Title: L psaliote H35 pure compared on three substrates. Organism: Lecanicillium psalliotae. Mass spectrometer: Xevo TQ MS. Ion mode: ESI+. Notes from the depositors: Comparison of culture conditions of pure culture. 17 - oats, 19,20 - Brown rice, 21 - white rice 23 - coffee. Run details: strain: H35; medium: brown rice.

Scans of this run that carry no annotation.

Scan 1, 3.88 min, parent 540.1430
{384.142, 100}
{523.204, 65}
{524.211, 30}
{251.079, 28}
{346.130, 19}
{345.065, 19}
{362.086, 18}
{385.144, 18}
{540.149, 18}
{523.135, 14}

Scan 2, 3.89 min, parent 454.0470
{365.188, 100}
{335.232, 70}
{424.045, 45}
{219.100, 41}
{397.052, 40}
{300.122, 38}
{335.179, 37}
{366.188, 36}
{367.195, 34}
{396.054, 30}

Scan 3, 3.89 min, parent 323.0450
{296.066, 100}
{309.074, 90}
{297.073, 53}
{295.096, 50}
{295.061, 49}
{281.081, 39}
{267.100, 21}
{308.088, 21}
{268.072, 17}
{311.057, 16}

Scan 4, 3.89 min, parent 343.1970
{299.086, 100}
{298.078, 74}
{302.097, 27}
{300.092, 21}
{270.082, 16}
{327.081, 12}
{324.096, 11}
{325.111, 10}
{304.029, 8}
{297.073, 8}

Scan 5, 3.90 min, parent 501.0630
{469.059, 100}
{470.060, 26}
{459.076, 20}
{343.063, 19}
{395.058, 17}
{427.047, 17}
{451.046, 14}
{483.072, 11}
{471.059, 11}
{431.077, 10}

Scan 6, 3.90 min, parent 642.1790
{377.065, 100}
{471.093, 63}
{624.205, 38}
{485.106, 37}
{425.086, 34}
{453.081, 33}
{367.086, 29}
{365.066, 28}
{423.100, 26}
{154.084, 25}

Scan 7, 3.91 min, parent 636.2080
{345.065, 100}
{346.071, 74}
{636.214, 37}
{607.258, 32}
{498.158, 28}
{290.010, 24}
{458.148, 22}
{524.137, 21}
{511.197, 18}
{319.087, 14}

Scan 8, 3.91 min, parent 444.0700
{402.101, 100}
{428.079, 65}
{404.098, 61}
{430.079, 40}
{389.043, 35}
{403.098, 27}
{250.014, 20}
{253.025, 20}
{426.083, 17}
{261.196, 14}

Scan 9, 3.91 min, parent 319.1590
{295.058, 100}
{295.096, 76}
{293.080, 57}
{249.124, 50}
{281.043, 43}
{267.100, 41}
{279.096, 28}
{279.061, 28}
{236.009, 27}
{239.108, 24}

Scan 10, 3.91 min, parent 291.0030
{276.121, 100}
{154.086, 35}
{274.143, 34}
{196.095, 30}
{87.045, 19}
{180.065, 16}
{251.021, 16}
{276.226, 15}
{232.100, 13}
{261.040, 13}

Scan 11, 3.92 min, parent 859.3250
{154.086, 100}
{684.206, 72}
{670.194, 62}
{859.313, 61}
{135.044, 57}
{447.112, 54}
{702.215, 53}
{288.123, 51}
{841.294, 49}
{262.108, 48}

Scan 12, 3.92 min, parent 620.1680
{620.173, 100}
{391.076, 34}
{588.146, 26}
{507.089, 7}
{392.082, 7}
{475.063, 7}
{589.158, 5}
{589.137, 4}
{590.168, 2}
{476.067, 2}
